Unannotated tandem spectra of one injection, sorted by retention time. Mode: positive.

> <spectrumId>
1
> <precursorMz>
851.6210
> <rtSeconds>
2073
x:133.086 | relInt:345
x:149.023 | relInt:169
x:157.122 | relInt:109
x:175.133 | relInt:144
x:227.201 | relInt:100
x:285.008 | relInt:100
x:299.062 | relInt:999
x:300.062 | relInt:288
x:301.059 | relInt:125
x:307.263 | relInt:167
$$$$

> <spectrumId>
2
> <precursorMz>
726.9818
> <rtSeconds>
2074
x:101.060 | relInt:376
x:105.034 | relInt:172
x:113.060 | relInt:527
x:115.076 | relInt:157
x:117.091 | relInt:240
x:125.000 | relInt:185
x:133.086 | relInt:801
x:299.062 | relInt:999
x:300.062 | relInt:278
x:307.263 | relInt:267
$$$$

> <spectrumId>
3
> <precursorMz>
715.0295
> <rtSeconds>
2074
x:113.060 | relInt:244
x:115.076 | relInt:369
x:117.091 | relInt:531
x:133.086 | relInt:502
x:171.138 | relInt:806
x:199.169 | relInt:873
x:200.173 | relInt:213
x:227.200 | relInt:999
x:283.263 | relInt:341
x:299.061 | relInt:426
$$$$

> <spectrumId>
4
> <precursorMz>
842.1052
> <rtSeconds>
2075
x:117.091 | relInt:377
x:133.086 | relInt:548
x:149.023 | relInt:246
x:175.133 | relInt:271
x:299.062 | relInt:999
x:300.062 | relInt:265
x:307.263 | relInt:216
x:577.393 | relInt:407
x:621.419 | relInt:594
x:679.461 | relInt:229
$$$$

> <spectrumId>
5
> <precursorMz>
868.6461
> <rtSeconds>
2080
x:133.086 | relInt:604
x:157.122 | relInt:355
x:175.133 | relInt:699
x:233.175 | relInt:228
x:299.062 | relInt:999
x:300.062 | relInt:288
x:668.496 | relInt:200
x:850.660 | relInt:376
x:851.663 | relInt:201
x:852.674 | relInt:217
$$$$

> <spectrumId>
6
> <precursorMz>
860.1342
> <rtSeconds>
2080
x:133.086 | relInt:822
x:149.023 | relInt:380
x:157.122 | relInt:384
x:175.133 | relInt:636
x:233.174 | relInt:227
x:299.062 | relInt:999
x:300.062 | relInt:295
x:307.263 | relInt:286
x:455.400 | relInt:285
x:469.416 | relInt:214
$$$$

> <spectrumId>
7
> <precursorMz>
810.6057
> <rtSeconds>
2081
x:113.060 | relInt:320
x:115.076 | relInt:329
x:117.091 | relInt:407
x:133.086 | relInt:341
x:175.133 | relInt:237
x:299.061 | relInt:474
x:309.278 | relInt:999
x:616.550 | relInt:203
x:660.577 | relInt:242
x:792.655 | relInt:264
$$$$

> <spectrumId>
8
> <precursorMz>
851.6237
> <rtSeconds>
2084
x:133.086 | relInt:367
x:149.023 | relInt:131
x:157.122 | relInt:86
x:175.133 | relInt:135
x:227.200 | relInt:99
x:285.009 | relInt:117
x:299.062 | relInt:999
x:300.062 | relInt:259
x:301.060 | relInt:120
x:307.263 | relInt:176
$$$$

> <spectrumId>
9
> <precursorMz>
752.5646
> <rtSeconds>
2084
x:113.060 | relInt:527
x:115.076 | relInt:647
x:117.091 | relInt:871
x:133.086 | relInt:594
x:157.122 | relInt:252
x:175.133 | relInt:393
x:299.062 | relInt:999
x:300.062 | relInt:274
x:307.263 | relInt:221
x:533.366 | relInt:184
$$$$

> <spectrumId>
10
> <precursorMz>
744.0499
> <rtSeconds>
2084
x:113.060 | relInt:583
x:115.076 | relInt:727
x:117.091 | relInt:872
x:133.086 | relInt:759
x:149.023 | relInt:885
x:175.133 | relInt:339
x:227.200 | relInt:476
x:283.263 | relInt:612
x:284.266 | relInt:435
x:299.061 | relInt:999
$$$$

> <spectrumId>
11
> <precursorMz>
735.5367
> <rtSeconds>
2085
x:113.060 | relInt:482
x:115.076 | relInt:550
x:117.091 | relInt:692
x:125.000 | relInt:425
x:130.159 | relInt:559
x:133.086 | relInt:874
x:149.023 | relInt:403
x:169.026 | relInt:251
x:299.061 | relInt:999
x:300.062 | relInt:292
$$$$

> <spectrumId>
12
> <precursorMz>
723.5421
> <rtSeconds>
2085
x:101.060 | relInt:280
x:113.060 | relInt:532
x:115.076 | relInt:620
x:117.091 | relInt:891
x:133.086 | relInt:700
x:149.023 | relInt:360
x:175.133 | relInt:353
x:299.062 | relInt:999
x:300.062 | relInt:323
x:307.263 | relInt:250
$$$$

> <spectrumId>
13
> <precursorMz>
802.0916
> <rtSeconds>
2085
x:113.060 | relInt:98
x:115.076 | relInt:82
x:117.091 | relInt:104
x:133.086 | relInt:133
x:175.133 | relInt:57
x:227.200 | relInt:95
x:283.263 | relInt:999
x:284.266 | relInt:188
x:299.061 | relInt:163
x:300.062 | relInt:46
$$$$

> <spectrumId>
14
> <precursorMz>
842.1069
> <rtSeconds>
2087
x:117.091 | relInt:378
x:133.086 | relInt:465
x:175.133 | relInt:292
x:299.061 | relInt:999
x:300.062 | relInt:254
x:447.293 | relInt:200
x:577.393 | relInt:293
x:621.418 | relInt:830
x:622.422 | relInt:297
x:679.461 | relInt:207
$$$$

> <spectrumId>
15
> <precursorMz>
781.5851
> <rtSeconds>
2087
x:113.060 | relInt:335
x:115.076 | relInt:390
x:117.091 | relInt:533
x:133.086 | relInt:416
x:299.062 | relInt:722
x:382.234 | relInt:514
x:588.520 | relInt:323
x:720.599 | relInt:459
x:764.624 | relInt:999
x:765.628 | relInt:421
$$$$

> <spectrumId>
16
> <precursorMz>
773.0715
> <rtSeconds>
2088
x:113.060 | relInt:460
x:115.076 | relInt:590
x:117.091 | relInt:752
x:133.086 | relInt:574
x:157.122 | relInt:249
x:175.133 | relInt:322
x:299.062 | relInt:999
x:300.062 | relInt:262
x:301.060 | relInt:193
x:382.233 | relInt:722
$$$$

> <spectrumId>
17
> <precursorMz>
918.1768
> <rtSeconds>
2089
x:133.086 | relInt:718
x:157.122 | relInt:295
x:173.060 | relInt:227
x:175.133 | relInt:528
x:199.169 | relInt:387
x:299.062 | relInt:977
x:300.062 | relInt:305
x:307.263 | relInt:339
x:309.279 | relInt:999
x:310.282 | relInt:339
$$$$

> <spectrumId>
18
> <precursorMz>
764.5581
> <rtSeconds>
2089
x:113.060 | relInt:610
x:115.076 | relInt:561
x:117.091 | relInt:610
x:133.086 | relInt:656
x:149.023 | relInt:205
x:175.133 | relInt:217
x:299.061 | relInt:999
x:300.062 | relInt:288
x:616.551 | relInt:192
x:748.628 | relInt:312
$$$$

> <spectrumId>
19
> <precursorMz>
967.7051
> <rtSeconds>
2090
x:157.122 | relInt:170
x:169.026 | relInt:462
x:173.060 | relInt:176
x:175.133 | relInt:322
x:177.164 | relInt:317
x:189.164 | relInt:158
x:259.241 | relInt:169
x:299.061 | relInt:999
x:300.062 | relInt:286
x:301.059 | relInt:169
$$$$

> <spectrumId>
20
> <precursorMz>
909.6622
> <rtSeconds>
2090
x:133.086 | relInt:399
x:157.122 | relInt:119
x:173.060 | relInt:144
x:175.133 | relInt:211
x:285.009 | relInt:143
x:299.062 | relInt:999
x:300.062 | relInt:286
x:301.059 | relInt:145
x:307.263 | relInt:169
x:355.069 | relInt:101
$$$$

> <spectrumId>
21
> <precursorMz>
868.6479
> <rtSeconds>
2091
x:133.086 | relInt:555
x:157.122 | relInt:386
x:175.133 | relInt:636
x:233.174 | relInt:231
x:299.061 | relInt:999
x:300.062 | relInt:299
x:301.059 | relInt:205
x:307.263 | relInt:195
x:668.494 | relInt:366
x:850.659 | relInt:257
$$$$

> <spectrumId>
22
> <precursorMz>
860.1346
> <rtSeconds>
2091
x:133.086 | relInt:705
x:149.023 | relInt:238
x:157.122 | relInt:271
x:175.133 | relInt:485
x:283.263 | relInt:421
x:299.062 | relInt:999
x:300.062 | relInt:295
x:307.263 | relInt:232
x:455.400 | relInt:265
x:469.415 | relInt:295
$$$$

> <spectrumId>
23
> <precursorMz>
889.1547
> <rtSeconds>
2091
x:133.086 | relInt:309
x:157.122 | relInt:116
x:173.060 | relInt:77
x:175.133 | relInt:199
x:283.263 | relInt:999
x:284.266 | relInt:140
x:285.009 | relInt:84
x:299.061 | relInt:378
x:300.062 | relInt:95
x:307.263 | relInt:68
$$$$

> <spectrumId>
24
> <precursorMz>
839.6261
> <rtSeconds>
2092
x:117.091 | relInt:964
x:125.000 | relInt:563
x:133.086 | relInt:686
x:157.122 | relInt:371
x:169.026 | relInt:404
x:175.133 | relInt:649
x:299.062 | relInt:999
x:300.062 | relInt:260
x:577.392 | relInt:294
x:621.418 | relInt:413
$$$$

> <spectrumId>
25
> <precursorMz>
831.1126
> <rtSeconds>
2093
x:115.076 | relInt:364
x:117.091 | relInt:359
x:133.086 | relInt:340
x:157.122 | relInt:123
x:175.133 | relInt:208
x:283.263 | relInt:330
x:299.061 | relInt:470
x:300.062 | relInt:113
x:309.279 | relInt:999
x:310.282 | relInt:351
$$$$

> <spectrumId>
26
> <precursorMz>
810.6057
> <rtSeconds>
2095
x:113.060 | relInt:429
x:115.076 | relInt:509
x:117.091 | relInt:607
x:133.086 | relInt:469
x:175.133 | relInt:405
x:299.062 | relInt:999
x:300.062 | relInt:316
x:309.279 | relInt:713
x:660.577 | relInt:322
x:792.655 | relInt:406
$$$$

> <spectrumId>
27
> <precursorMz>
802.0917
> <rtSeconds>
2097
x:113.060 | relInt:85
x:115.076 | relInt:87
x:117.091 | relInt:103
x:133.086 | relInt:133
x:175.133 | relInt:52
x:227.200 | relInt:94
x:283.263 | relInt:999
x:284.266 | relInt:203
x:299.061 | relInt:182
x:300.062 | relInt:49
$$$$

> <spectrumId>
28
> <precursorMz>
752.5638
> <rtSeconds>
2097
x:113.060 | relInt:529
x:115.076 | relInt:629
x:117.091 | relInt:832
x:133.086 | relInt:639
x:157.122 | relInt:268
x:175.133 | relInt:389
x:299.061 | relInt:999
x:300.062 | relInt:297
x:307.263 | relInt:211
x:489.339 | relInt:654
$$$$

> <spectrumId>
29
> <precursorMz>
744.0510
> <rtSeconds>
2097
x:113.060 | relInt:483
x:115.076 | relInt:628
x:117.091 | relInt:764
x:133.086 | relInt:653
x:149.023 | relInt:924
x:175.133 | relInt:300
x:227.200 | relInt:362
x:283.263 | relInt:999
x:284.266 | relInt:355
x:299.061 | relInt:900
$$$$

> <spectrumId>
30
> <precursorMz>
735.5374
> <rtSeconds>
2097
x:113.060 | relInt:478
x:115.076 | relInt:510
x:117.091 | relInt:695
x:125.000 | relInt:579
x:130.159 | relInt:315
x:133.086 | relInt:962
x:149.023 | relInt:388
x:169.026 | relInt:320
x:299.061 | relInt:999
x:300.062 | relInt:293
$$$$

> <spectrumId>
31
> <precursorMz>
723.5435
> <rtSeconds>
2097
x:101.060 | relInt:299
x:113.060 | relInt:492
x:115.076 | relInt:670
x:117.091 | relInt:944
x:133.086 | relInt:744
x:149.023 | relInt:357
x:175.133 | relInt:378
x:299.061 | relInt:999
x:300.062 | relInt:300
x:309.278 | relInt:466
$$$$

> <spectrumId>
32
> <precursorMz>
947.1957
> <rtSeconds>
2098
x:133.086 | relInt:610
x:157.122 | relInt:372
x:173.060 | relInt:252
x:175.133 | relInt:644
x:227.200 | relInt:156
x:233.174 | relInt:194
x:299.062 | relInt:999
x:300.063 | relInt:345
x:301.061 | relInt:215
x:307.263 | relInt:192
$$$$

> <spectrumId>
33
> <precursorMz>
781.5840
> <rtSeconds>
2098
x:113.060 | relInt:449
x:115.076 | relInt:576
x:117.091 | relInt:716
x:133.086 | relInt:603
x:175.133 | relInt:427
x:299.061 | relInt:999
x:300.062 | relInt:316
x:382.233 | relInt:452
x:764.623 | relInt:691
x:765.628 | relInt:291
$$$$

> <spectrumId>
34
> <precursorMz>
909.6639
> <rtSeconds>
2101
x:133.086 | relInt:289
x:173.060 | relInt:111
x:175.133 | relInt:99
x:281.050 | relInt:70
x:285.009 | relInt:95
x:299.061 | relInt:999
x:300.061 | relInt:215
x:301.059 | relInt:111
x:307.263 | relInt:139
x:355.069 | relInt:91
$$$$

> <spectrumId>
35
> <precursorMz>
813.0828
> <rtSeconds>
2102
x:113.060 | relInt:457
x:115.076 | relInt:359
x:117.091 | relInt:459
x:133.086 | relInt:454
x:149.023 | relInt:407
x:175.133 | relInt:296
x:299.062 | relInt:999
x:300.062 | relInt:278
x:307.263 | relInt:215
x:309.279 | relInt:511
$$$$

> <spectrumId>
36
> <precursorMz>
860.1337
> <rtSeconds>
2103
x:133.086 | relInt:696
x:149.023 | relInt:222
x:157.122 | relInt:285
x:175.133 | relInt:500
x:283.263 | relInt:505
x:299.061 | relInt:999
x:300.062 | relInt:290
x:307.263 | relInt:244
x:455.400 | relInt:208
x:469.415 | relInt:458
$$$$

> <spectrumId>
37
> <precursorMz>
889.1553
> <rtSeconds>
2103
x:133.086 | relInt:289
x:157.122 | relInt:104
x:173.060 | relInt:91
x:175.133 | relInt:203
x:283.263 | relInt:999
x:284.267 | relInt:75
x:285.008 | relInt:88
x:299.061 | relInt:362
x:300.062 | relInt:115
x:359.028 | relInt:70
$$$$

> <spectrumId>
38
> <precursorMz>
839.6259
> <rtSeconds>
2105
x:117.091 | relInt:842
x:125.000 | relInt:217
x:133.086 | relInt:540
x:157.122 | relInt:359
x:175.133 | relInt:596
x:233.174 | relInt:220
x:299.061 | relInt:999
x:300.062 | relInt:275
x:307.263 | relInt:221
x:577.392 | relInt:307
$$$$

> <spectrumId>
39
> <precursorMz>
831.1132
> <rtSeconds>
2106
x:115.076 | relInt:722
x:117.091 | relInt:709
x:133.086 | relInt:659
x:157.122 | relInt:271
x:175.133 | relInt:413
x:283.263 | relInt:617
x:299.061 | relInt:999
x:300.062 | relInt:317
x:309.278 | relInt:806
x:310.282 | relInt:619
$$$$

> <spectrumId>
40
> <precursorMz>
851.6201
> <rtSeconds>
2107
x:133.086 | relInt:438
x:149.023 | relInt:156
x:175.133 | relInt:160
x:299.062 | relInt:999
x:300.062 | relInt:278
x:301.059 | relInt:188
x:307.263 | relInt:173
x:355.070 | relInt:146
x:660.577 | relInt:156
x:836.677 | relInt:156
$$$$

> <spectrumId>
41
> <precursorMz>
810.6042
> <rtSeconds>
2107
x:113.060 | relInt:393
x:115.076 | relInt:403
x:117.091 | relInt:500
x:133.086 | relInt:423
x:175.133 | relInt:326
x:299.061 | relInt:999
x:300.062 | relInt:272
x:309.278 | relInt:631
x:660.576 | relInt:254
x:792.655 | relInt:461
$$$$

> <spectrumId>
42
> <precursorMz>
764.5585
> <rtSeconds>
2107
x:113.060 | relInt:574
x:115.076 | relInt:490
x:117.091 | relInt:540
x:133.086 | relInt:606
x:175.133 | relInt:174
x:299.061 | relInt:999
x:300.062 | relInt:301
x:301.059 | relInt:160
x:307.263 | relInt:178
x:748.628 | relInt:238
$$$$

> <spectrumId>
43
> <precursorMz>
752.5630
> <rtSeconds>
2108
x:113.060 | relInt:502
x:115.076 | relInt:628
x:117.091 | relInt:819
x:133.086 | relInt:660
x:157.122 | relInt:252
x:175.133 | relInt:349
x:299.061 | relInt:999
x:300.062 | relInt:270
x:307.263 | relInt:186
x:489.340 | relInt:235
$$$$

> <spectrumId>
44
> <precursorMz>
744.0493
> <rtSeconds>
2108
x:113.060 | relInt:383
x:115.076 | relInt:426
x:117.091 | relInt:530
x:133.086 | relInt:570
x:149.023 | relInt:460
x:283.263 | relInt:704
x:284.266 | relInt:274
x:299.062 | relInt:733
x:309.279 | relInt:869
x:310.282 | relInt:999
$$$$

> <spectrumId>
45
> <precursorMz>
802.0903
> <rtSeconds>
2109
x:113.060 | relInt:78
x:115.076 | relInt:87
x:117.091 | relInt:95
x:133.086 | relInt:124
x:175.133 | relInt:46
x:227.200 | relInt:85
x:283.263 | relInt:999
x:284.266 | relInt:195
x:299.061 | relInt:168
x:300.062 | relInt:51
$$$$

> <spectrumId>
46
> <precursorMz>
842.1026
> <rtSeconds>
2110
x:117.091 | relInt:219
x:133.086 | relInt:400
x:149.023 | relInt:171
x:299.062 | relInt:999
x:300.062 | relInt:259
x:301.059 | relInt:182
x:533.366 | relInt:486
x:534.370 | relInt:166
x:577.393 | relInt:312
x:621.418 | relInt:217
$$$$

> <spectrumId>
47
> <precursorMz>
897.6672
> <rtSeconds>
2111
x:133.086 | relInt:589
x:171.138 | relInt:498
x:175.133 | relInt:886
x:227.200 | relInt:697
x:299.061 | relInt:874
x:660.577 | relInt:763
x:704.603 | relInt:942
x:748.629 | relInt:910
x:792.655 | relInt:773
x:880.708 | relInt:999
$$$$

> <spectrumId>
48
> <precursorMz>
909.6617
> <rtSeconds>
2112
x:133.086 | relInt:371
x:157.122 | relInt:88
x:173.060 | relInt:127
x:175.133 | relInt:139
x:285.009 | relInt:135
x:299.061 | relInt:999
x:300.062 | relInt:294
x:301.059 | relInt:177
x:307.263 | relInt:149
x:355.070 | relInt:115
$$$$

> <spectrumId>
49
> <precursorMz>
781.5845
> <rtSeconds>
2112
x:113.060 | relInt:442
x:115.076 | relInt:501
x:117.091 | relInt:658
x:133.086 | relInt:525
x:175.133 | relInt:338
x:299.061 | relInt:999
x:300.062 | relInt:319
x:301.059 | relInt:209
x:307.263 | relInt:304
x:382.233 | relInt:346
$$$$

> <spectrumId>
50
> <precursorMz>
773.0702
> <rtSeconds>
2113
x:113.060 | relInt:381
x:115.076 | relInt:570
x:117.091 | relInt:627
x:133.086 | relInt:568
x:157.122 | relInt:204
x:175.133 | relInt:291
x:299.061 | relInt:999
x:300.062 | relInt:274
x:301.060 | relInt:172
x:382.233 | relInt:330
$$$$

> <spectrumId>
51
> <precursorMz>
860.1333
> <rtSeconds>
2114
x:133.086 | relInt:603
x:149.023 | relInt:192
x:157.122 | relInt:266
x:175.133 | relInt:438
x:283.263 | relInt:429
x:299.061 | relInt:999
x:300.062 | relInt:269
x:301.059 | relInt:196
x:307.263 | relInt:186
x:469.415 | relInt:360
$$$$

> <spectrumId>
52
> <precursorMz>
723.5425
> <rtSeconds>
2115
x:113.060 | relInt:122
x:115.076 | relInt:256
x:117.091 | relInt:348
x:133.086 | relInt:231
x:157.122 | relInt:91
x:175.133 | relInt:156
x:299.061 | relInt:294
x:300.062 | relInt:87
x:309.278 | relInt:999
x:310.282 | relInt:233
$$$$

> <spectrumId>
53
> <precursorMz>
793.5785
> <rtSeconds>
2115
x:113.060 | relInt:330
x:115.076 | relInt:311
x:117.091 | relInt:396
x:125.000 | relInt:632
x:133.086 | relInt:536
x:169.026 | relInt:526
x:299.061 | relInt:999
x:300.062 | relInt:258
x:307.263 | relInt:187
x:382.233 | relInt:196
$$$$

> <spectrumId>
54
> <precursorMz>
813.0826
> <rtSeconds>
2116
x:113.060 | relInt:384
x:115.076 | relInt:316
x:117.091 | relInt:378
x:133.086 | relInt:420
x:149.023 | relInt:269
x:175.133 | relInt:229
x:299.062 | relInt:999
x:300.062 | relInt:241
x:309.279 | relInt:556
x:792.656 | relInt:235
$$$$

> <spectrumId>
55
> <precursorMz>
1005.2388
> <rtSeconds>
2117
x:157.122 | relInt:568
x:167.070 | relInt:200
x:171.138 | relInt:437
x:173.059 | relInt:318
x:175.133 | relInt:999
x:227.200 | relInt:704
x:233.174 | relInt:352
x:299.062 | relInt:918
x:300.062 | relInt:337
x:309.278 | relInt:444
$$$$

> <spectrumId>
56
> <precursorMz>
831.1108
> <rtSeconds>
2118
x:115.076 | relInt:653
x:117.091 | relInt:641
x:133.086 | relInt:665
x:157.122 | relInt:256
x:175.133 | relInt:365
x:283.263 | relInt:621
x:299.062 | relInt:999
x:300.062 | relInt:289
x:309.279 | relInt:716
x:310.282 | relInt:574
$$$$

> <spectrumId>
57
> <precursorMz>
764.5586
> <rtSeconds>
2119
x:113.060 | relInt:423
x:115.076 | relInt:404
x:117.091 | relInt:437
x:133.086 | relInt:530
x:285.009 | relInt:164
x:299.062 | relInt:999
x:300.062 | relInt:275
x:301.060 | relInt:174
x:309.278 | relInt:416
x:748.629 | relInt:348
$$$$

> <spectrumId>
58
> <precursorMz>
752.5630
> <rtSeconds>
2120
x:113.060 | relInt:410
x:115.076 | relInt:609
x:117.091 | relInt:866
x:133.086 | relInt:585
x:157.122 | relInt:250
x:175.133 | relInt:410
x:299.061 | relInt:999
x:300.062 | relInt:262
x:489.340 | relInt:210
x:533.366 | relInt:369
$$$$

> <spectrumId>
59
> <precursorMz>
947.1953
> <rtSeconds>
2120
x:133.086 | relInt:590
x:157.122 | relInt:282
x:173.060 | relInt:269
x:175.133 | relInt:503
x:285.009 | relInt:175
x:299.062 | relInt:999
x:300.061 | relInt:271
x:301.059 | relInt:208
x:307.263 | relInt:183
x:495.264 | relInt:188
$$$$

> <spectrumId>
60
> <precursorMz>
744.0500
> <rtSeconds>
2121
x:113.060 | relInt:374
x:115.076 | relInt:459
x:117.091 | relInt:537
x:133.086 | relInt:572
x:149.023 | relInt:599
x:283.263 | relInt:999
x:284.266 | relInt:336
x:299.061 | relInt:833
x:309.279 | relInt:565
x:310.282 | relInt:673
$$$$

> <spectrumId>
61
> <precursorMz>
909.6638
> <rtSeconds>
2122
x:133.086 | relInt:380
x:173.060 | relInt:145
x:175.133 | relInt:125
x:285.009 | relInt:148
x:299.062 | relInt:999
x:300.062 | relInt:333
x:301.059 | relInt:163
x:307.263 | relInt:120
x:355.070 | relInt:153
x:894.686 | relInt:128
$$$$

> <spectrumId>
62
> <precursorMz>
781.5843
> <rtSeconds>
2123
x:113.060 | relInt:356
x:115.076 | relInt:487
x:117.091 | relInt:653
x:133.086 | relInt:459
x:157.122 | relInt:206
x:175.133 | relInt:360
x:299.062 | relInt:999
x:300.062 | relInt:302
x:301.060 | relInt:203
x:307.263 | relInt:233
$$$$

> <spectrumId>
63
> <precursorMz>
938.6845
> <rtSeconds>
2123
x:133.086 | relInt:671
x:173.060 | relInt:293
x:175.133 | relInt:245
x:283.263 | relInt:199
x:285.009 | relInt:228
x:299.062 | relInt:999
x:300.062 | relInt:280
x:301.060 | relInt:186
x:307.263 | relInt:281
x:355.069 | relInt:250
$$$$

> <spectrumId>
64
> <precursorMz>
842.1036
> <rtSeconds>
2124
x:117.091 | relInt:330
x:133.086 | relInt:411
x:175.133 | relInt:231
x:299.062 | relInt:999
x:300.062 | relInt:261
x:471.330 | relInt:192
x:533.366 | relInt:656
x:534.370 | relInt:198
x:577.393 | relInt:247
x:595.323 | relInt:195
$$$$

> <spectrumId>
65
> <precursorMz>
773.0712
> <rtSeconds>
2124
x:113.060 | relInt:359
x:115.076 | relInt:443
x:117.091 | relInt:612
x:133.086 | relInt:494
x:175.133 | relInt:258
x:283.263 | relInt:476
x:299.062 | relInt:999
x:300.062 | relInt:280
x:301.060 | relInt:183
x:382.234 | relInt:176
$$$$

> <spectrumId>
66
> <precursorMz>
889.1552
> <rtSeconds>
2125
x:133.086 | relInt:146
x:157.122 | relInt:44
x:175.133 | relInt:89
x:283.263 | relInt:999
x:284.266 | relInt:144
x:285.009 | relInt:52
x:299.062 | relInt:193
x:300.062 | relInt:58
x:355.069 | relInt:43
$$$$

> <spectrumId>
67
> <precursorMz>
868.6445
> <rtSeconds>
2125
x:133.086 | relInt:430
x:157.122 | relInt:284
x:175.133 | relInt:487
x:233.175 | relInt:186
x:285.009 | relInt:203
x:299.061 | relInt:999
x:300.062 | relInt:279
x:301.060 | relInt:192
x:355.070 | relInt:228
x:850.660 | relInt:238
$$$$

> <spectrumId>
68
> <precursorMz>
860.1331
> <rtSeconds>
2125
x:133.086 | relInt:513
x:157.122 | relInt:255
x:175.133 | relInt:340
x:283.263 | relInt:316
x:285.009 | relInt:192
x:299.062 | relInt:999
x:300.062 | relInt:285
x:301.060 | relInt:176
x:307.263 | relInt:196
x:355.069 | relInt:178
$$$$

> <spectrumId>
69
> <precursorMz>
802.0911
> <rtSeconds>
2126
x:113.060 | relInt:93
x:115.076 | relInt:85
x:117.091 | relInt:93
x:133.086 | relInt:133
x:175.133 | relInt:51
x:227.201 | relInt:69
x:283.263 | relInt:999
x:284.266 | relInt:211
x:299.062 | relInt:193
x:300.062 | relInt:55
$$$$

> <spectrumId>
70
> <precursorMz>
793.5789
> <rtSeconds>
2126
x:113.060 | relInt:321
x:115.076 | relInt:285
x:117.091 | relInt:360
x:125.000 | relInt:401
x:133.086 | relInt:494
x:169.026 | relInt:366
x:299.062 | relInt:999
x:300.062 | relInt:279
x:301.060 | relInt:166
x:307.263 | relInt:203
$$$$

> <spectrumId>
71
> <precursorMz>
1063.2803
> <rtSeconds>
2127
x:157.122 | relInt:600
x:173.060 | relInt:549
x:175.133 | relInt:999
x:299.061 | relInt:905
x:411.138 | relInt:369
x:489.340 | relInt:679
x:533.366 | relInt:896
x:577.391 | relInt:528
x:595.320 | relInt:387
x:1061.674 | relInt:465
$$$$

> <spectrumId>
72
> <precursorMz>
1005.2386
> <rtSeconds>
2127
x:157.122 | relInt:308
x:171.138 | relInt:398
x:173.060 | relInt:159
x:175.133 | relInt:519
x:227.200 | relInt:579
x:233.175 | relInt:199
x:299.061 | relInt:999
x:300.062 | relInt:339
x:301.059 | relInt:187
x:309.279 | relInt:801
$$$$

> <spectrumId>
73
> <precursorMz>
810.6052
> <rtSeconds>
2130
x:113.060 | relInt:435
x:115.076 | relInt:595
x:117.091 | relInt:739
x:133.086 | relInt:517
x:175.133 | relInt:477
x:299.062 | relInt:999
x:309.278 | relInt:738
x:616.551 | relInt:394
x:660.577 | relInt:476
x:792.656 | relInt:718
$$$$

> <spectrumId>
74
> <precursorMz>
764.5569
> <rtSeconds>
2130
x:113.060 | relInt:437
x:115.076 | relInt:430
x:117.091 | relInt:449
x:133.086 | relInt:512
x:299.062 | relInt:999
x:300.062 | relInt:279
x:301.059 | relInt:162
x:355.069 | relInt:156
x:484.472 | relInt:237
x:748.629 | relInt:465
$$$$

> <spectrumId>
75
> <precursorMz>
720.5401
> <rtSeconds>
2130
x:157.122 | relInt:397
x:175.133 | relInt:999
x:233.174 | relInt:581
x:299.062 | relInt:407
x:389.252 | relInt:169
x:447.295 | relInt:230
x:505.336 | relInt:300
x:563.377 | relInt:268
x:621.418 | relInt:290
x:679.461 | relInt:296
$$$$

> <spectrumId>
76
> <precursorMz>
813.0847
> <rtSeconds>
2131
x:113.060 | relInt:368
x:115.076 | relInt:210
x:117.091 | relInt:274
x:133.086 | relInt:439
x:149.023 | relInt:198
x:299.062 | relInt:999
x:300.062 | relInt:274
x:307.263 | relInt:185
x:309.279 | relInt:414
x:793.658 | relInt:176
$$$$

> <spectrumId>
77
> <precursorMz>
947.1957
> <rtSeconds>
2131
x:133.086 | relInt:648
x:157.122 | relInt:240
x:173.060 | relInt:260
x:175.133 | relInt:473
x:299.062 | relInt:999
x:300.062 | relInt:321
x:301.059 | relInt:232
x:354.209 | relInt:694
x:495.263 | relInt:248
x:592.439 | relInt:515
$$$$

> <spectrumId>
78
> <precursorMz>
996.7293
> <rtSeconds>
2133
x:173.060 | relInt:197
x:175.133 | relInt:183
x:230.113 | relInt:273
x:299.061 | relInt:999
x:300.062 | relInt:280
x:313.273 | relInt:439
x:327.165 | relInt:308
x:329.177 | relInt:343
x:354.209 | relInt:464
x:592.440 | relInt:407
$$$$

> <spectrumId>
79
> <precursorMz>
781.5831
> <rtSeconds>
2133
x:113.060 | relInt:358
x:115.076 | relInt:547
x:117.091 | relInt:685
x:133.086 | relInt:461
x:157.122 | relInt:227
x:175.133 | relInt:419
x:299.062 | relInt:999
x:300.062 | relInt:327
x:301.060 | relInt:205
x:580.442 | relInt:233
$$$$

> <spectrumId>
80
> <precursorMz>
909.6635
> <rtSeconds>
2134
x:133.086 | relInt:338
x:227.200 | relInt:137
x:285.009 | relInt:163
x:299.062 | relInt:999
x:300.062 | relInt:318
x:301.060 | relInt:188
x:307.263 | relInt:133
x:355.069 | relInt:179
x:368.352 | relInt:302
x:806.638 | relInt:116
$$$$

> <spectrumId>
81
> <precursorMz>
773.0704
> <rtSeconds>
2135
x:113.060 | relInt:274
x:115.076 | relInt:434
x:117.091 | relInt:559
x:133.086 | relInt:470
x:175.133 | relInt:243
x:283.263 | relInt:912
x:284.266 | relInt:189
x:299.062 | relInt:999
x:300.062 | relInt:286
x:329.177 | relInt:345
$$$$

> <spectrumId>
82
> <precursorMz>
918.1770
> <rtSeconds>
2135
x:133.086 | relInt:172
x:171.138 | relInt:865
x:172.141 | relInt:117
x:199.169 | relInt:131
x:227.200 | relInt:999
x:228.204 | relInt:196
x:230.113 | relInt:193
x:299.061 | relInt:204
x:309.279 | relInt:411
x:327.166 | relInt:218
$$$$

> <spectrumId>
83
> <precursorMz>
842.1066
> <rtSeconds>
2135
x:117.091 | relInt:373
x:133.086 | relInt:435
x:175.133 | relInt:260
x:299.061 | relInt:999
x:300.062 | relInt:248
x:301.059 | relInt:201
x:307.263 | relInt:197
x:309.278 | relInt:296
x:533.366 | relInt:356
x:577.393 | relInt:453
$$$$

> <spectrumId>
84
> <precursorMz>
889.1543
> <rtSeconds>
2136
x:133.086 | relInt:128
x:175.133 | relInt:60
x:283.263 | relInt:999
x:284.266 | relInt:142
x:299.062 | relInt:145
$$$$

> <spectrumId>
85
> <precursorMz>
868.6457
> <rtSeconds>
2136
x:133.086 | relInt:388
x:157.122 | relInt:288
x:175.133 | relInt:545
x:233.175 | relInt:177
x:285.009 | relInt:207
x:299.062 | relInt:999
x:300.062 | relInt:312
x:301.060 | relInt:197
x:355.070 | relInt:211
x:850.662 | relInt:251
$$$$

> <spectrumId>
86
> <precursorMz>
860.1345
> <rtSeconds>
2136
x:133.086 | relInt:457
x:157.122 | relInt:223
x:175.133 | relInt:267
x:227.200 | relInt:211
x:283.263 | relInt:310
x:285.009 | relInt:191
x:299.061 | relInt:999
x:300.062 | relInt:297
x:307.263 | relInt:172
x:355.069 | relInt:165
$$$$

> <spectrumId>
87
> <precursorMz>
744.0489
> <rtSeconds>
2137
x:113.060 | relInt:335
x:115.076 | relInt:502
x:117.091 | relInt:714
x:133.086 | relInt:537
x:149.023 | relInt:833
x:283.263 | relInt:999
x:284.266 | relInt:317
x:299.061 | relInt:803
x:309.278 | relInt:422
x:310.282 | relInt:464
$$$$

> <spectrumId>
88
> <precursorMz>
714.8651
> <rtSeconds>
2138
x:157.122 | relInt:118
x:175.133 | relInt:341
x:227.200 | relInt:123
x:233.175 | relInt:155
x:283.263 | relInt:999
x:284.266 | relInt:212
x:310.158 | relInt:150
x:313.273 | relInt:200
x:329.176 | relInt:194
x:679.459 | relInt:98
$$$$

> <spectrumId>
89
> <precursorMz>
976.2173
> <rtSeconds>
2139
x:175.133 | relInt:287
x:299.061 | relInt:999
x:300.062 | relInt:325
x:323.087 | relInt:278
x:489.339 | relInt:237
x:533.366 | relInt:634
x:534.369 | relInt:310
x:577.392 | relInt:254
x:595.321 | relInt:247
x:974.616 | relInt:259
$$$$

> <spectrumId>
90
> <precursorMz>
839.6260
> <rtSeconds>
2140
x:117.091 | relInt:747
x:125.000 | relInt:285
x:133.086 | relInt:503
x:157.122 | relInt:289
x:169.026 | relInt:240
x:175.133 | relInt:459
x:299.062 | relInt:999
x:300.062 | relInt:246
x:533.366 | relInt:451
x:577.392 | relInt:834
$$$$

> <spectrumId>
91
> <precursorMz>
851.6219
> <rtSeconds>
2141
x:133.086 | relInt:368
x:285.010 | relInt:179
x:299.062 | relInt:999
x:300.062 | relInt:308
x:301.060 | relInt:194
x:307.263 | relInt:196
x:313.274 | relInt:152
x:355.069 | relInt:199
x:704.604 | relInt:142
x:836.681 | relInt:208
$$$$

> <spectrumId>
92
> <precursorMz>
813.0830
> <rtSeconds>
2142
x:113.060 | relInt:354
x:115.076 | relInt:322
x:117.091 | relInt:368
x:133.086 | relInt:412
x:199.169 | relInt:448
x:299.062 | relInt:999
x:309.279 | relInt:563
x:792.656 | relInt:345
x:793.659 | relInt:297
x:810.667 | relInt:297
$$$$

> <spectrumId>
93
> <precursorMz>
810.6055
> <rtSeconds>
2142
x:115.076 | relInt:564
x:117.091 | relInt:699
x:133.086 | relInt:424
x:175.133 | relInt:442
x:199.169 | relInt:568
x:299.062 | relInt:999
x:309.279 | relInt:710
x:616.551 | relInt:403
x:660.577 | relInt:468
x:792.656 | relInt:803
$$$$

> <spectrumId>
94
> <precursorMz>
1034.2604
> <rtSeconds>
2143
x:157.122 | relInt:357
x:173.060 | relInt:214
x:175.133 | relInt:618
x:233.174 | relInt:306
x:285.008 | relInt:126
x:299.062 | relInt:999
x:300.062 | relInt:343
x:301.059 | relInt:198
x:355.069 | relInt:144
x:737.505 | relInt:132
$$$$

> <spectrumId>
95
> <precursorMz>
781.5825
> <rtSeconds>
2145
x:113.060 | relInt:340
x:115.076 | relInt:539
x:117.091 | relInt:716
x:133.086 | relInt:422
x:157.122 | relInt:232
x:175.133 | relInt:412
x:285.009 | relInt:223
x:299.062 | relInt:999
x:300.062 | relInt:328
x:355.070 | relInt:239
$$$$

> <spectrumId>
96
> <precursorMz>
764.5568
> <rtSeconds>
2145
x:113.060 | relInt:324
x:115.076 | relInt:367
x:117.091 | relInt:403
x:133.086 | relInt:375
x:285.009 | relInt:144
x:299.062 | relInt:999
x:300.062 | relInt:281
x:301.060 | relInt:137
x:355.069 | relInt:143
x:748.630 | relInt:310
$$$$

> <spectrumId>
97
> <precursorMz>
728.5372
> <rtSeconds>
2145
x:157.122 | relInt:400
x:175.133 | relInt:999
x:227.200 | relInt:154
x:233.175 | relInt:419
x:283.263 | relInt:625
x:285.009 | relInt:149
x:299.061 | relInt:741
x:300.062 | relInt:236
x:301.060 | relInt:149
x:362.139 | relInt:187
$$$$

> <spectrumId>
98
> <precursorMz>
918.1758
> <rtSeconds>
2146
x:133.086 | relInt:205
x:171.138 | relInt:788
x:175.133 | relInt:106
x:199.169 | relInt:157
x:227.201 | relInt:999
x:228.204 | relInt:186
x:299.062 | relInt:246
x:309.279 | relInt:845
x:310.282 | relInt:213
x:357.205 | relInt:109
$$$$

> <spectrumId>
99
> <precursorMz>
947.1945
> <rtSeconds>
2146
x:133.086 | relInt:164
x:175.133 | relInt:130
x:299.062 | relInt:260
x:354.209 | relInt:859
x:355.212 | relInt:205
x:495.266 | relInt:95
x:496.269 | relInt:102
x:592.439 | relInt:999
x:593.442 | relInt:442
x:594.445 | relInt:98
$$$$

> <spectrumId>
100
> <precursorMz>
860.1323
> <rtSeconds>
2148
x:133.086 | relInt:417
x:157.123 | relInt:260
x:175.133 | relInt:257
x:227.201 | relInt:229
x:283.263 | relInt:319
x:285.008 | relInt:172
x:299.062 | relInt:999
x:300.062 | relInt:288
x:301.060 | relInt:175
x:355.070 | relInt:199
$$$$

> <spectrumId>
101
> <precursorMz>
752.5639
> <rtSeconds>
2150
x:113.060 | relInt:434
x:115.076 | relInt:766
x:117.091 | relInt:999
x:133.086 | relInt:592
x:157.122 | relInt:294
x:175.133 | relInt:476
x:299.062 | relInt:834
x:300.062 | relInt:246
x:368.352 | relInt:739
x:369.355 | relInt:223
$$$$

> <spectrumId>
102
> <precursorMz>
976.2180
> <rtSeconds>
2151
x:157.123 | relInt:206
x:175.133 | relInt:324
x:299.062 | relInt:999
x:300.062 | relInt:321
x:413.267 | relInt:303
x:445.314 | relInt:246
x:489.340 | relInt:305
x:490.343 | relInt:279
x:534.369 | relInt:231
x:974.626 | relInt:271
$$$$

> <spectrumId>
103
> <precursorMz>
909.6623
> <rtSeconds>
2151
x:133.086 | relInt:395
x:227.200 | relInt:155
x:285.009 | relInt:156
x:299.061 | relInt:999
x:300.062 | relInt:299
x:301.060 | relInt:191
x:355.069 | relInt:197
x:368.352 | relInt:657
x:751.618 | relInt:157
x:894.688 | relInt:165
$$$$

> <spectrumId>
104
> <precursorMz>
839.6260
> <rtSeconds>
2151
x:117.091 | relInt:683
x:125.000 | relInt:342
x:133.086 | relInt:544
x:157.122 | relInt:283
x:175.133 | relInt:514
x:299.061 | relInt:999
x:300.062 | relInt:265
x:489.339 | relInt:697
x:533.366 | relInt:498
x:577.393 | relInt:287
$$$$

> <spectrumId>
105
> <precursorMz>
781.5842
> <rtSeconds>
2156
x:113.060 | relInt:361
x:115.076 | relInt:544
x:117.091 | relInt:695
x:133.086 | relInt:511
x:175.133 | relInt:381
x:285.009 | relInt:252
x:299.061 | relInt:999
x:300.062 | relInt:303
x:301.060 | relInt:236
x:355.069 | relInt:253
$$$$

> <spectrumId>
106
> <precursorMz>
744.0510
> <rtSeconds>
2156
x:115.076 | relInt:757
x:117.091 | relInt:999
x:133.086 | relInt:476
x:149.023 | relInt:365
x:175.133 | relInt:408
x:283.263 | relInt:829
x:299.061 | relInt:695
x:309.278 | relInt:344
x:310.282 | relInt:372
x:737.501 | relInt:327
$$$$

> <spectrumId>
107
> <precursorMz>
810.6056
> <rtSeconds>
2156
x:115.076 | relInt:165
x:117.091 | relInt:201
x:133.086 | relInt:150
x:171.138 | relInt:855
x:175.133 | relInt:137
x:199.169 | relInt:248
x:227.200 | relInt:999
x:299.061 | relInt:307
x:309.278 | relInt:287
x:792.655 | relInt:214
$$$$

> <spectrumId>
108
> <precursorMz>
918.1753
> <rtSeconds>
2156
x:133.086 | relInt:214
x:171.138 | relInt:745
x:172.141 | relInt:105
x:199.169 | relInt:136
x:227.201 | relInt:931
x:228.204 | relInt:181
x:299.061 | relInt:237
x:309.279 | relInt:999
x:310.282 | relInt:267
x:355.069 | relInt:110
$$$$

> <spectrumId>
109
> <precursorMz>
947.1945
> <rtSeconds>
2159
x:133.086 | relInt:408
x:175.133 | relInt:282
x:285.009 | relInt:177
x:299.062 | relInt:504
x:354.209 | relInt:844
x:355.069 | relInt:188
x:495.266 | relInt:438
x:496.269 | relInt:232
x:592.439 | relInt:999
x:593.442 | relInt:435
$$$$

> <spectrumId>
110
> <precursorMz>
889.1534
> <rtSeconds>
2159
x:133.086 | relInt:556
x:157.122 | relInt:222
x:175.133 | relInt:366
x:283.263 | relInt:451
x:285.009 | relInt:272
x:299.061 | relInt:999
x:300.062 | relInt:256
x:301.060 | relInt:165
x:355.069 | relInt:297
x:359.028 | relInt:167
$$$$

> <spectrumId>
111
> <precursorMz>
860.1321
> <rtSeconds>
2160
x:133.086 | relInt:382
x:157.122 | relInt:184
x:175.133 | relInt:269
x:283.263 | relInt:288
x:285.009 | relInt:199
x:299.061 | relInt:999
x:300.062 | relInt:278
x:301.059 | relInt:176
x:307.263 | relInt:124
x:355.069 | relInt:186
$$$$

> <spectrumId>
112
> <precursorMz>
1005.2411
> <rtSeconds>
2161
x:157.122 | relInt:164
x:171.138 | relInt:588
x:173.060 | relInt:190
x:175.133 | relInt:324
x:199.169 | relInt:351
x:227.201 | relInt:806
x:299.062 | relInt:999
x:300.062 | relInt:275
x:301.059 | relInt:213
x:429.233 | relInt:175
$$$$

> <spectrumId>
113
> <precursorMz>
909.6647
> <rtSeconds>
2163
x:133.086 | relInt:363
x:169.026 | relInt:154
x:227.201 | relInt:169
x:285.009 | relInt:168
x:299.061 | relInt:999
x:300.062 | relInt:273
x:301.060 | relInt:186
x:355.069 | relInt:193
x:368.352 | relInt:137
x:894.685 | relInt:238
$$$$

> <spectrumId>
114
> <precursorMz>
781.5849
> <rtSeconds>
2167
x:113.060 | relInt:305
x:115.076 | relInt:504
x:117.091 | relInt:676
x:133.086 | relInt:448
x:157.122 | relInt:217
x:175.133 | relInt:396
x:285.009 | relInt:269
x:299.062 | relInt:999
x:300.062 | relInt:299
x:355.070 | relInt:256
$$$$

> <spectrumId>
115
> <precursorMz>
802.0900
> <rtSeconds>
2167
x:113.060 | relInt:81
x:115.076 | relInt:93
x:117.091 | relInt:102
x:133.086 | relInt:134
x:175.133 | relInt:55
x:227.200 | relInt:83
x:283.263 | relInt:999
x:284.266 | relInt:202
x:299.061 | relInt:178
x:355.069 | relInt:57
$$$$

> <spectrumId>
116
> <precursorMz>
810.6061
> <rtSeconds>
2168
x:115.076 | relInt:105
x:117.091 | relInt:134
x:171.138 | relInt:828
x:227.200 | relInt:999
x:228.204 | relInt:106
x:299.061 | relInt:181
x:309.278 | relInt:213
x:616.551 | relInt:106
x:660.577 | relInt:110
x:792.655 | relInt:183
$$$$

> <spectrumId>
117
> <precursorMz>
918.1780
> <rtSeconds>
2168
x:133.086 | relInt:170
x:171.138 | relInt:850
x:172.141 | relInt:124
x:175.133 | relInt:108
x:199.169 | relInt:168
x:227.200 | relInt:999
x:228.204 | relInt:191
x:299.061 | relInt:245
x:309.278 | relInt:155
x:355.070 | relInt:127
$$$$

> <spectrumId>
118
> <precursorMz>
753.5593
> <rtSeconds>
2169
x:157.122 | relInt:391
x:175.133 | relInt:999
x:233.175 | relInt:490
x:299.062 | relInt:408
x:309.278 | relInt:433
x:445.314 | relInt:217
x:447.291 | relInt:188
x:563.376 | relInt:193
x:621.417 | relInt:225
x:737.502 | relInt:269
$$$$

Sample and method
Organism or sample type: Theonella swinhoei
Instrument: Q Exactive
Study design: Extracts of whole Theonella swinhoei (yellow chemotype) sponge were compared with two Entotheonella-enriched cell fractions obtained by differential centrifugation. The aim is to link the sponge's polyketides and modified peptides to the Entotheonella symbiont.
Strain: yellow chemotype
Study: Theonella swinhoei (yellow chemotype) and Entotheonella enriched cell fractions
